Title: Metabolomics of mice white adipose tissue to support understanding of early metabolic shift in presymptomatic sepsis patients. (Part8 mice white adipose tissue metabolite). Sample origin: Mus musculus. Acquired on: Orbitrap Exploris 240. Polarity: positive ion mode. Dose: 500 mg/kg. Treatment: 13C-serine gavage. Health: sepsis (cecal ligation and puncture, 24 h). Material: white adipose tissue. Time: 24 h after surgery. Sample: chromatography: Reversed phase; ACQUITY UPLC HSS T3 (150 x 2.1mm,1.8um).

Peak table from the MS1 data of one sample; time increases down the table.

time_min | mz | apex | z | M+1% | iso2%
10.95 | 199.133 | 7.3e4 | - | - | -
10.95 | 184.144 | 6.8e4 | - | - | -
10.95 | 521.829 | 6.2e4 | - | - | -
10.95 | 233.175 | 6.0e4 | - | - | -
10.97 | 399.358 | 5.1e5 | 1 | 28 | -
10.97 | 115.039 | 1.3e5 | - | - | -
10.97 | 820.599 | 1.2e5 | - | - | -
10.97 | 337.272 | 7.7e4 | - | - | -
10.97 | 187.133 | 7.5e4 | - | - | -
10.98 | 760.463 | 9.4e4 | - | - | -
10.98 | 285.298 | 8.8e4 | - | - | -
10.98 | 337.932 | 6.4e4 | - | - | -
10.99 | 678.338 | 4.9e5 | - | - | -
10.99 | 776.573 | 2.5e5 | 1 | 29 | -
10.99 | 469.295 | 1.0e5 | - | - | -
10.99 | 397.303 | 9.2e4 | - | - | -
10.99 | 129.048 | 6.5e4 | - | - | -
11.00 | 468.290 | 1.3e5 | - | - | -
11.00 | 272.258 | 1.2e5 | - | - | -
11.00 | 315.134 | 8.1e4 | - | - | -
11.00 | 97.101 | 7.0e4 | - | - | -
11.01 | 732.547 | 3.4e5 | 1 | 41 | -
11.01 | 492.364 | 1.1e5 | - | - | -
11.01 | 290.926 | 1.1e5 | - | - | -
11.01 | 514.377 | 9.1e4 | - | - | -
11.01 | 143.070 | 8.2e4 | - | - | -
11.01 | 244.227 | 6.3e4 | - | - | -
11.02 | 470.350 | 1.2e5 | - | - | -
11.02 | 624.236 | 8.3e4 | - | - | -
11.02 | 326.147 | 7.3e4 | - | - | -
11.03 | 507.319 | 6.9e5 | 2 | 73 | -
11.03 | 683.293 | 6.8e5 | - | - | -
11.03 | 688.521 | 4.7e5 | 1 | 39 | -
11.03 | 255.232 | 3.9e5 | - | - | -
11.03 | 237.221 | 1.8e5 | - | - | -
11.03 | 242.248 | 9.2e4 | - | - | -
11.03 | 231.232 | 9.1e4 | - | - | -
11.03 | 75.811 | 7.3e4 | - | - | -
11.03 | 243.195 | 7.3e4 | - | - | -
11.03 | 143.107 | 6.7e4 | - | - | -
11.04 | 584.473 | 2.1e5 | 1 | 34 | -
11.04 | 664.428 | 1.4e5 | - | - | -
11.04 | 85.101 | 9.5e4 | - | - | -
11.04 | 277.214 | 9.3e4 | - | - | -
11.04 | 174.962 | 7.4e4 | - | - | -
11.04 | 125.032 | 7.4e4 | - | - | -
11.04 | 587.868 | 6.7e4 | - | - | -
11.04 | 133.960 | 6.1e4 | - | - | -
11.05 | 691.350 | 1.5e5 | - | - | -
11.05 | 557.348 | 8.7e4 | - | - | -
11.05 | 139.112 | 7.0e4 | - | - | -
11.05 | 507.794 | 6.8e4 | - | - | -
11.05 | 491.309 | 6.2e4 | - | - | -
11.06 | 644.494 | 6.2e5 | 1 | 39 | -
11.06 | 485.306 | 3.5e5 | 1 | 34 | -
11.06 | 952.578 | 2.7e5 | 1 | 50 | -
11.06 | 150.027 | 9.9e4 | - | - | -
11.06 | 89.085 | 9.5e4 | - | - | -
11.06 | 477.301 | 8.9e4 | - | - | -
11.07 | 485.810 | 4.0e5 | 2 | 29 | -
11.07 | 377.326 | 8.0e4 | - | - | -
11.07 | 213.160 | 7.7e4 | - | - | -
11.07 | 631.392 | 7.2e4 | - | - | -
11.07 | 281.912 | 6.9e4 | - | - | -
11.07 | 97.101 | 6.4e4 | - | - | -
11.07 | 423.275 | 5.9e4 | - | - | -
11.09 | 628.500 | 1.2e5 | - | - | -
11.09 | 286.274 | 1.0e5 | - | - | -
11.09 | 167.034 | 8.9e4 | - | - | -
11.10 | 908.551 | 3.2e5 | 1 | 56 | -
11.10 | 422.327 | 1.2e5 | - | - | -
11.10 | 319.284 | 6.3e4 | - | - | -
11.10 | 337.272 | 6.2e4 | - | - | -
11.11 | 496.340 | 1.5e5 | - | - | -
11.11 | 463.293 | 1.4e5 | - | - | -
11.11 | 708.456 | 1.4e5 | - | - | -
11.11 | 184.133 | 6.5e4 | - | - | -
11.12 | 429.240 | 1.6e5 | - | - | -
11.12 | 402.358 | 7.4e4 | - | - | -
11.12 | 287.269 | 6.9e4 | - | - | -
11.13 | 661.311 | 2.8e5 | - | - | -
11.13 | 358.368 | 2.1e5 | - | - | -
11.13 | 312.362 | 2.0e5 | - | - | -
11.13 | 452.358 | 9.9e4 | - | - | -
11.13 | 297.279 | 9.1e4 | - | - | -
11.13 | 535.335 | 9.0e4 | - | - | -
11.13 | 617.384 | 8.2e4 | - | - | -
11.13 | 624.236 | 7.8e4 | - | - | -
11.13 | 517.778 | 7.7e4 | - | - | -
11.13 | 181.987 | 6.8e4 | - | - | -
11.13 | 131.070 | 6.5e4 | - | - | -
11.14 | 864.526 | 4.1e5 | 1 | 56 | -
11.14 | 139.075 | 7.6e4 | - | - | -
11.15 | 352.321 | 9.9e4 | - | - | -
11.15 | 88.022 | 7.6e4 | - | - | -
11.16 | 628.463 | 1.7e5 | - | - | -
11.16 | 469.295 | 1.0e5 | - | - | -
11.16 | 180.102 | 7.6e4 | - | - | -
11.17 | 472.780 | 8.3e4 | - | - | -
11.17 | 495.224 | 8.2e4 | - | - | -
11.17 | 103.050 | 8.1e4 | - | - | -
11.17 | 565.855 | 7.4e4 | - | - | -
11.18 | 820.499 | 4.6e5 | 1 | 55 | 21
11.18 | 71.086 | 2.7e5 | - | - | -
11.18 | 297.241 | 2.1e5 | - | - | -
11.18 | 734.570 | 1.4e5 | - | - | -
11.18 | 513.322 | 9.7e4 | - | - | -
11.18 | 267.231 | 8.7e4 | - | - | -
11.18 | 359.243 | 6.8e4 | - | - | -
11.18 | 185.154 | 6.3e4 | - | - | -
11.20 | 292.285 | 3.4e5 | - | - | -
11.20 | 700.264 | 1.5e5 | - | - | -
11.20 | 407.337 | 1.3e5 | - | - | -
11.20 | 746.562 | 1.2e5 | - | - | -
11.20 | 675.262 | 1.1e5 | - | - | -
11.20 | 776.233 | 9.2e4 | - | - | -
11.20 | 306.300 | 8.7e4 | - | - | -
11.20 | 564.359 | 8.4e4 | - | - | -
11.20 | 631.392 | 7.8e4 | - | - | -
11.20 | 183.174 | 6.4e4 | - | - | -
11.21 | 776.474 | 4.5e5 | 1 | 49 | -
11.21 | 659.288 | 3.1e5 | - | - | -
11.21 | 637.305 | 2.9e5 | 1 | 40 | -
11.21 | 584.437 | 2.3e5 | - | - | -
11.21 | 512.316 | 1.4e5 | - | - | -
11.21 | 213.185 | 9.3e4 | - | - | -
11.21 | 600.698 | 7.9e4 | - | - | -
11.21 | 72.044 | 7.9e4 | - | - | -
11.21 | 257.247 | 7.2e4 | - | - | -
11.21 | 99.080 | 7.0e4 | - | - | -
11.22 | 363.311 | 6.6e5 | 1 | 19 | -
11.22 | 255.158 | 8.1e4 | - | - | -
11.22 | 131.070 | 8.0e4 | - | - | -
11.23 | 263.237 | 8.3e4 | - | - | -
11.24 | 336.311 | 6.1e5 | 1 | 20 | -
11.24 | 244.227 | 8.2e4 | - | - | -
11.24 | 347.125 | 7.4e4 | - | - | -
11.24 | 187.133 | 7.2e4 | - | - | -
11.25 | 540.411 | 2.3e5 | 1 | 33 | -
11.25 | 389.306 | 9.2e4 | - | - | -
11.25 | 113.096 | 7.8e4 | - | - | -
11.26 | 732.447 | 3.5e5 | 1 | 60 | -
11.26 | 190.988 | 7.1e4 | - | - | -
11.26 | 267.268 | 6.6e4 | - | - | -
11.27 | 309.240 | 1.1e5 | - | - | -
11.27 | 470.350 | 1.0e5 | - | - | -
11.27 | 144.066 | 1.0e5 | - | - | -
11.27 | 411.319 | 9.7e4 | - | - | -
11.27 | 296.899 | 9.2e4 | - | - | -
11.27 | 619.527 | 8.0e4 | - | - | -
11.28 | 556.342 | 1.2e5 | - | - | -
11.28 | 193.970 | 9.4e4 | - | - | -
11.28 | 291.195 | 7.8e4 | - | - | -
11.28 | 243.195 | 7.5e4 | - | - | -
11.28 | 287.149 | 7.3e4 | - | - | -
11.28 | 177.956 | 6.2e4 | - | - | -
11.29 | 269.248 | 3.6e5 | - | - | -
11.29 | 315.253 | 1.2e5 | - | - | -
11.29 | 448.335 | 1.0e5 | - | - | -
11.29 | 213.160 | 6.9e4 | - | - | -
11.31 | 688.421 | 2.9e5 | 1 | 58 | -
11.31 | 496.384 | 1.7e5 | - | - | -
11.31 | 203.081 | 1.0e5 | - | - | -
11.31 | 174.962 | 7.9e4 | - | - | -
11.31 | 679.341 | 7.9e4 | - | - | -
11.31 | 187.096 | 6.7e4 | - | - | -
11.31 | 88.039 | 6.6e4 | - | - | -
11.32 | 280.263 | 2.1e5 | - | - | -
11.32 | 479.371 | 8.8e4 | - | - | -
11.32 | 249.206 | 8.7e4 | - | - | -
11.32 | 96.044 | 7.3e4 | - | - | -
11.32 | 716.437 | 7.0e4 | - | - | -
11.33 | 600.368 | 1.8e5 | - | - | -
11.33 | 601.373 | 1.3e5 | - | - | -
11.33 | 528.768 | 7.4e4 | - | - | -
11.33 | 89.964 | 6.1e4 | - | - | -
11.34 | 644.395 | 3.1e5 | 1 | 46 | -
11.34 | 289.274 | 2.3e5 | - | - | -
11.34 | 684.297 | 1.6e5 | - | - | -
11.34 | 426.324 | 1.3e5 | - | - | -
11.34 | 136.990 | 9.5e4 | - | - | -
11.34 | 143.070 | 8.6e4 | - | - | -
11.34 | 760.463 | 7.8e4 | - | - | -
11.34 | 549.507 | 6.8e4 | - | - | -
11.34 | 135.102 | 6.7e4 | - | - | -
11.35 | 349.237 | 1.6e5 | - | - | -
11.35 | 477.301 | 9.3e4 | - | - | -
11.35 | 521.828 | 8.1e4 | - | - | -
11.35 | 67.054 | 6.4e4 | - | - | -
11.36 | 790.588 | 1.7e5 | - | - | -
11.36 | 491.309 | 8.8e4 | - | - | -
11.37 | 311.257 | 8.5e4 | - | - | -
11.37 | 125.032 | 7.6e4 | - | - | -
11.37 | 184.133 | 7.4e4 | - | - | -
11.37 | 306.300 | 6.4e4 | - | - | -
11.38 | 834.614 | 1.3e5 | - | - | -
11.38 | 551.345 | 8.3e4 | - | - | -
11.38 | 536.390 | 7.1e4 | - | - | -
11.38 | 119.086 | 6.6e4 | - | - | -
11.39 | 404.311 | 9.0e4 | - | - | -
11.39 | 97.101 | 7.0e4 | - | - | -
11.39 | 257.190 | 6.5e4 | - | - | -
11.40 | 746.562 | 2.5e5 | 1 | 41 | -
11.40 | 377.326 | 8.7e4 | - | - | -
11.40 | 152.969 | 7.9e4 | - | - | -
11.40 | 246.178 | 7.6e4 | - | - | -
11.40 | 489.315 | 6.7e4 | - | - | -
11.40 | 197.117 | 6.4e4 | - | - | -
11.41 | 185.154 | 7.2e4 | - | - | -
11.41 | 478.368 | 6.2e4 | - | - | -
11.43 | 701.410 | 9.7e4 | - | - | -
11.44 | 287.269 | 7.2e4 | - | - | -
11.44 | 70.073 | 7.0e4 | - | - | -
11.44 | 735.573 | 6.6e4 | - | - | -
11.44 | 113.096 | 6.4e4 | - | - | -
11.44 | 143.107 | 6.2e4 | - | - | -
11.44 | 199.133 | 6.0e4 | - | - | -
11.45 | 109.065 | 8.6e4 | - | - | -
11.45 | 337.272 | 7.6e4 | - | - | -
11.45 | 446.802 | 7.3e4 | - | - | -
11.46 | 702.536 | 3.9e5 | 1 | 44 | -
11.46 | 103.050 | 7.2e4 | - | - | -
11.46 | 355.286 | 7.2e4 | - | - | -
11.46 | 518.813 | 6.1e4 | - | - | -
11.46 | 573.358 | 6.0e4 | - | - | -
11.47 | 255.158 | 7.9e4 | - | - | -
11.47 | 600.698 | 7.5e4 | - | - | -
11.47 | 496.421 | 6.2e4 | - | - | -
11.48 | 658.510 | 6.1e5 | 1 | 37 | -
11.48 | 246.862 | 7.9e4 | - | - | -
11.48 | 144.102 | 6.8e4 | - | - | -
11.48 | 153.127 | 6.5e4 | - | - | -
11.50 | 87.084 | 2.0e5 | - | - | -
11.50 | 513.415 | 1.8e5 | - | - | -
11.50 | 277.180 | 9.1e4 | - | - | -
11.50 | 193.122 | 8.4e4 | - | - | -
11.50 | 85.101 | 8.2e4 | - | - | -
11.50 | 237.185 | 6.1e4 | - | - | -
11.51 | 614.484 | 6.8e5 | 1 | 41 | -
11.51 | 553.407 | 4.7e5 | - | - | -
11.51 | 197.154 | 7.5e4 | - | - | -
11.51 | 244.227 | 7.3e4 | - | - | -
11.51 | 313.310 | 6.7e4 | - | - | -
11.51 | 543.841 | 6.6e4 | - | - | -
11.51 | 521.829 | 6.4e4 | - | - | -
11.52 | 548.452 | 2.1e5 | 1 | 37 | -
11.52 | 469.329 | 9.2e4 | - | - | -
11.52 | 111.080 | 7.8e4 | - | - | -
11.52 | 469.296 | 7.4e4 | - | - | -
11.52 | 229.143 | 7.3e4 | - | - | -
11.52 | 492.364 | 6.3e4 | - | - | -
11.52 | 624.236 | 6.3e4 | - | - | -
11.54 | 72.044 | 7.8e4 | - | - | -
11.55 | 287.149 | 1.0e5 | - | - | -
11.55 | 556.442 | 7.7e4 | - | - | -
11.56 | 554.409 | 1.6e5 | - | - | -
11.56 | 215.126 | 7.8e4 | - | - | -
11.56 | 181.987 | 6.6e4 | - | - | -
11.56 | 139.075 | 6.4e4 | - | - | -
11.57 | 279.232 | 8.6e4 | - | - | -
11.57 | 587.868 | 7.3e4 | - | - | -
11.57 | 538.538 | 6.6e4 | - | - | -
11.57 | 291.195 | 6.4e4 | - | - | -
11.57 | 184.133 | 6.3e4 | - | - | -
11.57 | 609.380 | 6.3e4 | - | - | -
11.58 | 571.461 | 2.6e5 | - | - | -
11.58 | 127.075 | 7.2e4 | - | - | -
11.59 | 564.359 | 7.3e4 | - | - | -
11.59 | 127.112 | 6.4e4 | - | - | -
11.60 | 163.075 | 7.9e4 | - | - | -
11.60 | 489.315 | 7.4e4 | - | - | -
11.60 | 187.133 | 7.4e4 | - | - | -
11.60 | 467.301 | 7.1e4 | - | - | -
11.60 | 197.117 | 6.8e4 | - | - | -
11.60 | 758.570 | 6.5e4 | - | - | -
11.60 | 152.969 | 6.1e4 | - | - | -
11.61 | 522.355 | 1.7e5 | - | - | -
11.61 | 631.392 | 8.1e4 | - | - | -
11.61 | 448.337 | 8.1e4 | - | - | -
11.61 | 369.384 | 6.6e4 | - | - | -
11.61 | 300.290 | 6.2e4 | - | - | -
11.62 | 426.324 | 1.1e5 | - | - | -
11.62 | 98.079 | 8.7e4 | - | - | -
11.62 | 760.464 | 6.0e4 | - | - | -
11.63 | 340.358 | 2.0e5 | - | - | -
11.63 | 573.358 | 7.5e4 | - | - | -
11.63 | 174.962 | 7.2e4 | - | - | -
11.63 | 503.799 | 6.6e4 | - | - | -
11.63 | 158.962 | 6.4e4 | - | - | -
11.63 | 185.154 | 6.2e4 | - | - | -
11.64 | 438.379 | 5.8e5 | - | - | -
11.64 | 255.232 | 4.5e5 | 1 | 20 | -
11.64 | 394.353 | 2.5e5 | 1 | 34 | -
11.64 | 277.214 | 1.4e5 | - | - | -
11.64 | 444.405 | 8.1e4 | - | - | -
11.64 | 365.303 | 6.5e4 | - | - | -
11.64 | 150.112 | 6.3e4 | - | - | -
11.64 | 311.294 | 6.0e4 | - | - | -
11.66 | 371.363 | 2.8e5 | - | - | -
11.66 | 272.258 | 2.0e5 | - | - | -
11.66 | 339.251 | 1.7e5 | - | - | -
11.66 | 237.221 | 1.5e5 | - | - | -
11.66 | 172.170 | 6.8e4 | - | - | -
11.67 | 317.269 | 7.8e4 | - | - | -
11.67 | 404.311 | 7.7e4 | - | - | -
11.67 | 532.710 | 6.6e4 | - | - | -
11.68 | 135.117 | 7.5e4 | - | - | -
11.68 | 467.301 | 7.3e4 | - | - | -
11.68 | 158.118 | 6.1e4 | - | - | -
11.69 | 377.326 | 1.3e5 | - | - | -
11.69 | 337.235 | 8.7e4 | - | - | -
11.69 | 193.970 | 8.1e4 | - | - | -
11.69 | 285.298 | 7.2e4 | - | - | -
11.69 | 89.964 | 6.8e4 | - | - | -
11.69 | 253.143 | 6.4e4 | - | - | -
11.70 | 315.253 | 5.0e5 | 1 | 21 | -
11.70 | 747.567 | 1.6e5 | - | - | -
11.70 | 258.214 | 1.0e5 | - | - | -
11.70 | 518.813 | 8.2e4 | - | - | -
11.70 | 428.381 | 7.8e4 | - | - | -
11.70 | 241.180 | 7.7e4 | - | - | -
11.70 | 184.133 | 7.5e4 | - | - | -
11.70 | 129.091 | 7.2e4 | - | - | -
11.70 | 358.274 | 6.6e4 | - | - | -
11.70 | 267.268 | 6.3e4 | - | - | -
11.71 | 354.270 | 7.4e4 | - | - | -
11.71 | 168.102 | 6.7e4 | - | - | -
11.71 | 192.008 | 6.1e4 | - | - | -
11.72 | 393.298 | 2.5e5 | - | - | -
11.72 | 402.358 | 1.0e5 | - | - | -
11.72 | 97.101 | 7.6e4 | - | - | -
11.72 | 229.143 | 6.7e4 | - | - | -
11.73 | 469.295 | 9.3e4 | - | - | -
11.73 | 163.112 | 7.6e4 | - | - | -
11.73 | 73.969 | 6.7e4 | - | - | -
11.74 | 129.055 | 8.8e4 | - | - | -
11.74 | 388.342 | 7.3e4 | - | - | -
11.75 | 702.536 | 3.5e5 | - | - | -
11.75 | 537.149 | 1.5e5 | - | - | -
11.75 | 551.345 | 8.2e4 | - | - | -
11.75 | 394.301 | 7.7e4 | - | - | -
11.75 | 601.374 | 7.6e4 | - | - | -
11.75 | 543.842 | 7.3e4 | - | - | -
11.75 | 206.988 | 7.2e4 | - | - | -
11.75 | 315.134 | 7.1e4 | - | - | -
11.77 | 554.176 | 6.4e5 | 1 | 52 | 36
11.77 | 371.101 | 4.3e5 | 1 | 27 | -
11.77 | 270.315 | 1.3e5 | - | - | -
11.77 | 291.195 | 8.3e4 | - | - | -
11.78 | 427.378 | 2.3e5 | - | - | -
11.78 | 139.075 | 9.0e4 | - | - | -
11.78 | 507.793 | 9.0e4 | - | - | -
11.78 | 153.127 | 6.8e4 | - | - | -
11.78 | 679.342 | 6.5e4 | - | - | -
11.78 | 684.203 | 6.2e4 | - | - | -
11.79 | 148.097 | 7.6e4 | - | - | -
11.79 | 631.392 | 6.3e4 | - | - | -
11.80 | 658.510 | 4.9e5 | 1 | 40 | -
11.80 | 477.301 | 1.1e5 | - | - | -
11.80 | 311.164 | 1.1e5 | - | - | -
11.80 | 774.558 | 7.1e4 | - | - | -
11.80 | 608.385 | 6.5e4 | - | - | -
11.81 | 336.326 | 7.1e4 | - | - | -
11.81 | 199.133 | 7.1e4 | - | - | -
11.81 | 448.350 | 6.3e4 | - | - | -
11.81 | 624.236 | 6.3e4 | - | - | -
11.81 | 88.087 | 6.1e4 | - | - | -
11.81 | 129.048 | 6.0e4 | - | - | -
11.82 | 449.360 | 9.9e4 | - | - | -
11.82 | 185.154 | 6.6e4 | - | - | -
11.83 | 89.964 | 6.9e4 | - | - | -
11.83 | 249.206 | 6.4e4 | - | - | -
11.84 | 369.384 | 2.1e5 | - | - | -
11.84 | 565.855 | 7.8e4 | - | - | -
11.84 | 326.147 | 6.1e4 | - | - | -
11.84 | 129.091 | 6.0e4 | - | - | -
11.85 | 271.206 | 1.0e5 | - | - | -
11.85 | 225.185 | 6.6e4 | - | - | -
11.85 | 369.429 | 6.4e4 | - | - | -
11.85 | 152.969 | 6.0e4 | - | - | -
11.85 | 347.125 | 6.0e4 | - | - | -
11.86 | 730.531 | 1.2e5 | - | - | -
11.86 | 491.309 | 1.0e5 | - | - | -
11.86 | 197.117 | 6.9e4 | - | - | -
11.86 | 200.165 | 6.8e4 | - | - | -
11.86 | 70.073 | 6.7e4 | - | - | -
11.87 | 297.242 | 7.4e4 | - | - | -
11.87 | 114.066 | 6.9e4 | - | - | -
11.87 | 150.112 | 6.8e4 | - | - | -
11.89 | 183.174 | 7.1e4 | - | - | -
11.89 | 93.070 | 7.1e4 | - | - | -
11.90 | 103.050 | 9.3e4 | - | - | -
11.91 | 686.505 | 1.6e5 | 1 | 43 | -
11.91 | 528.768 | 7.3e4 | - | - | -
11.91 | 481.891 | 6.5e4 | - | - | -
11.92 | 137.096 | 8.8e4 | - | - | -
11.92 | 343.296 | 7.6e4 | - | - | -
11.92 | 319.284 | 6.4e4 | - | - | -
11.93 | 377.229 | 2.3e5 | - | - | -
11.93 | 97.101 | 7.3e4 | - | - | -
